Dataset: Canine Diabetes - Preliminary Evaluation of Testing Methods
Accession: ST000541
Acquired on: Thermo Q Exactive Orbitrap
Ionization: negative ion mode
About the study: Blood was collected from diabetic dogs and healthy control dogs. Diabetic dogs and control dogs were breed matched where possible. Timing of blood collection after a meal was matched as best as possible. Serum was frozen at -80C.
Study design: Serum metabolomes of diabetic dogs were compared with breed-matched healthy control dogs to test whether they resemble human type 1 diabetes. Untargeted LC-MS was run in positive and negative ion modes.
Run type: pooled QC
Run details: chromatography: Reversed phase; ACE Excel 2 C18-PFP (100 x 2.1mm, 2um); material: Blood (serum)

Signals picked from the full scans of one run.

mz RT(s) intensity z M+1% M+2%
152.0466 601 1.1e5 - - -
229.1441 601 9.0e4 - - -
417.0963 601 7.8e4 - - -
107.0250 601 1.0e5 - - -
173.1182 601 4.0e5 1 12 -
225.1130 602 1.0e5 1 16 -
319.1295 602 1.2e5 1 19 -
200.1291 603 2.0e5 1 13 -
347.2437 603 2.8e5 1 21 -
413.2002 604 4.4e5 1 25 -
527.2133 604 8.4e4 1 29 -
405.1916 604 1.7e5 1 28 6
395.1628 604 1.3e5 1 22 32
331.1398 604 3.4e5 1 17 -
473.1794 604 5.5e4 1 31 -
257.1394 606 1.4e5 1 13 -
259.1185 606 3.3e5 1 15 -
98.0245 606 8.1e4 - - -
213.1132 608 1.2e5 1 12 -
309.1013 608 6.1e4 1 18 -
191.1078 608 4.7e5 1 12 -
281.1029 608 2.7e5 1 17 -
257.0795 608 2.5e5 1 14 -
108.0202 609 8.4e4 - - -
227.1289 609 6.6e4 - - -
92.9276 609 6.2e4 - - -
273.1343 609 1.8e5 1 12 -
352.0859 610 8.3e4 1 18 -
369.1739 611 3.8e5 1 23 5
227.0383 611 1.3e5 1 12 -
295.1316 611 1.7e5 1 15 32
395.1298 611 9.7e4 1 18 -
317.1136 611 7.5e4 - - -
389.1129 612 1.4e5 1 18 -
533.1298 612 5.6e4 1 28 -
170.9442 612 8.2e4 - - -
231.0332 612 6.4e4 - - -
92.0250 613 1.8e5 - - -
333.2071 613 6.2e4 1 23 -
227.1289 613 5.8e4 - - -
347.2438 614 2.1e5 1 20 -
257.1393 614 5.6e4 - - -
613.3591 614 7.7e4 1 41 -
137.0356 614 5.7e4 - - -
159.1026 615 2.6e5 1 9 -
109.0407 615 3.1e5 - - -
122.0361 615 2.1e5 1 4 -
136.0517 615 1.9e5 - - -
124.0517 615 1.3e5 - - -
120.0568 615 1.2e5 - - -
345.1553 615 9.8e4 1 21 -
213.1132 616 1.8e5 1 12 -
327.1426 616 6.4e4 1 14 -
264.0124 617 6.7e4 1 12 -
185.1183 618 6.1e4 - - -
417.2130 619 6.8e4 1 23 -
183.1025 620 6.0e4 1 12 -
455.1560 620 5.9e4 1 25 -
177.0556 620 5.9e4 - - -
327.1426 620 5.9e4 1 19 -
227.0384 621 1.3e5 1 13 -
225.1132 621 1.1e5 1 11 -
187.1339 621 1.4e5 1 12 -
303.1813 621 1.4e5 1 16 -
331.1762 622 4.4e5 1 18 3
367.1367 623 9.8e4 1 15 -
375.1672 623 1.6e5 1 20 -
449.2758 623 1.2e5 1 26 -
439.2469 623 6.1e4 1 24 40
511.2910 625 2.1e5 1 30 6
138.0197 625 2.1e5 - - -
211.0976 625 8.1e4 - - -
140.0467 625 7.7e4 - - -
95.0248 625 5.9e4 - - -
92.0066 625 2.3e5 - - -
359.2075 626 2.6e5 1 22 -
107.0361 626 2.2e5 - - -
315.0538 626 1.0e5 1 20 36
453.2472 626 8.1e4 1 27 -
313.1057 626 6.4e4 1 20 -
289.0528 626 5.6e4 - - -
299.0811 626 4.1e5 1 15 -
305.0981 626 2.7e5 1 14 -
223.0973 626 1.4e5 1 12 -
248.1288 626 1.2e5 1 17 -
367.0686 626 1.2e5 - - -
251.1053 626 9.7e4 1 15 35
273.0877 626 9.0e4 1 15 33
199.0973 626 7.7e4 - - -
295.0688 626 6.9e4 - - -
439.2468 628 2.3e5 1 22 30
287.1501 628 2.0e5 1 14 -
295.1163 628 8.7e4 1 18 -
371.1895 628 7.0e4 - - -
253.1081 629 9.0e4 1 16 -
171.1027 630 7.8e4 - - -
259.1549 630 5.7e4 1 13 -
301.0722 631 9.3e4 1 19 -
98.0245 631 7.1e4 - - -
239.1289 631 1.2e5 1 16 -
329.2333 631 1.1e5 1 20 -
204.0666 632 6.1e4 - - -
181.0870 633 3.9e5 1 10 -
310.1636 633 1.0e5 1 14 -
173.1182 633 1.3e5 1 12 -
118.0411 633 5.7e4 - - -
439.2468 636 2.2e5 1 22 34
210.0408 636 6.5e4 - - -
271.1550 636 3.5e5 1 16 -
241.1445 636 6.8e4 1 16 -
287.1500 636 1.1e5 1 15 -
258.9157 637 8.6e4 - - -
157.0870 637 5.9e4 - - -
88.0036 638 8.6e4 - - -
431.2287 638 7.2e4 1 25 -
345.1553 638 5.5e4 1 21 -
169.0871 638 1.2e5 1 12 -
498.2896 639 1.7e5 1 30 8
267.0872 639 5.5e4 1 20 -
199.0975 639 7.6e4 - - -
381.1530 639 5.6e4 1 21 -
359.1711 640 4.5e5 1 20 3
241.0541 640 5.5e4 - - -
335.1248 640 3.5e5 1 17 3
254.0935 641 1.9e5 1 17 -
92.0250 641 1.8e5 - - -
182.1185 641 5.6e4 - - -
329.2330 642 5.7e4 1 15 -
403.1971 642 2.8e5 1 23 3
82.9715 643 7.2e4 - - -
373.0951 643 2.1e5 1 19 17
358.1487 643 1.3e5 - - -
471.1162 643 1.3e5 1 22 -
371.1470 643 1.1e5 1 22 -
273.6419 643 8.8e4 - - -
637.3190 643 8.8e4 1 32 -
393.0997 643 7.9e4 - - -
477.1324 643 7.6e4 - - -
421.1006 643 5.9e4 - - -
569.3305 643 4.7e5 1 32 7
409.1453 643 4.5e5 1 20 2
547.3483 643 2.7e5 1 30 -
319.1764 643 1.8e5 1 21 -
125.0972 643 1.5e5 1 9 -
317.1766 643 1.1e5 1 25 -
363.0668 643 6.7e4 - - -
227.1289 644 1.8e5 1 15 -
431.2282 644 1.5e5 1 18 -
271.1551 644 1.1e5 1 14 -
399.1158 644 9.1e4 - - -
126.8810 644 5.9e4 - - -
631.3005 644 9.3e4 - - -
145.0519 644 2.2e5 1 6 -
163.0626 644 1.7e5 - - -
110.0359 644 1.6e5 - - -
131.0362 644 1.6e5 - - -
148.0516 644 1.4e5 - - -
130.0411 644 1.3e5 - - -
381.1526 644 1.0e5 1 22 -
157.0518 644 9.1e4 - - -
132.0568 644 8.4e4 - - -
133.0520 644 8.3e4 - - -
149.0468 644 8.2e4 - - -
123.0565 644 6.6e4 - - -
150.0672 644 6.3e4 - - -
119.0251 644 6.0e4 - - -
187.1338 644 6.6e4 - - -
225.1495 645 1.6e5 1 14 -
371.1890 645 9.0e4 1 26 -
222.1136 645 1.2e5 1 11 -
465.2495 645 1.1e5 1 28 -
287.1499 646 1.4e5 1 15 -
499.2917 646 1.2e5 1 32 -
421.0598 646 5.7e4 1 25 -
102.9487 647 6.3e4 - - -
498.2894 648 1.2e5 - - -
180.8996 648 1.1e5 - - -
425.1173 648 5.7e4 - - -
435.1458 649 3.4e5 1 24 5
341.1582 649 1.1e5 1 21 -
465.2492 650 1.5e5 1 32 -
88.0036 650 7.3e4 - - -
93.0074 650 9.6e4 - - -
169.0871 650 9.2e4 - - -
301.1656 651 1.5e5 1 17 -
381.1529 652 1.5e5 1 21 -
204.0666 652 1.0e5 1 17 -
229.1444 652 8.3e4 - - -
333.1454 652 8.6e4 1 25 -
315.1175 652 2.2e5 1 18 -
483.2686 652 1.8e5 1 24 3
303.1347 652 8.8e4 1 22 -
326.1275 652 6.1e4 1 21 -
288.0983 653 3.0e5 1 12 31
366.1143 653 3.0e5 1 15 -
360.0977 653 2.5e5 1 16 -
276.1448 653 9.3e4 1 16 -
251.1286 653 8.4e4 1 19 -
428.0849 653 7.9e4 1 18 -
341.1580 653 7.5e4 1 19 -
